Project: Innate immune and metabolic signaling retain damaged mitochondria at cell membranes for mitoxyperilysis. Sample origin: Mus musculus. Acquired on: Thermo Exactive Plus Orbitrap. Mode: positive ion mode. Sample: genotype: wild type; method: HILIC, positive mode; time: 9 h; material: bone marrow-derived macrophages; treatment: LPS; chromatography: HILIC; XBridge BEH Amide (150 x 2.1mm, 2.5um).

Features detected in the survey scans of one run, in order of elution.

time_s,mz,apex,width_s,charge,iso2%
852,120.046,6.0e5,9,-,-
852,206.094,5.0e5,14,-,-
852,119.073,4.7e5,9,-,-
852,221.092,3.9e5,14,-,-
852,160.075,3.8e5,12,-,-
852,178.053,3.8e5,40,-,-
852,142.065,3.5e5,16,-,-
852,206.084,3.4e5,23,-,-
852,117.057,3.4e5,14,-,-
852,96.081,3.1e5,26,-,-
852,115.054,3.0e5,12,-,-
852,142.032,2.8e5,14,-,-
852,185.965,2.7e5,12,-,-
852,132.149,2.6e5,25,-,-
852,127.086,2.4e5,30,-,-
852,170.081,2.1e5,40,-,-
852,140.107,2.0e5,31,-,-
854,132.081,2.9e6,14,1,-
854,88.076,1.6e6,47,-,-
854,255.982,1.4e6,14,-,-
854,170.060,1.3e6,14,-,-
854,130.065,9.5e5,14,-,-
854,70.065,7.9e5,28,-,-
854,133.133,7.5e5,23,-,-
854,239.248,5.8e5,9,-,-
854,189.058,5.1e5,25,-,-
854,189.068,4.7e5,14,-,-
854,296.993,4.6e5,14,-,-
854,257.979,4.4e5,14,-,-
854,227.079,4.4e5,12,-,-
854,263.142,4.3e5,12,-,-
857,72.081,2.6e6,37,1,5
857,107.049,2.5e6,14,1,-
857,121.078,2.0e6,14,-,-
857,167.083,1.7e6,14,1,-
857,91.054,1.7e6,9,-,-
857,114.091,1.6e6,14,-,-
857,93.070,1.5e6,14,-,-
857,77.038,1.3e6,14,-,-
857,282.026,1.1e6,16,-,-
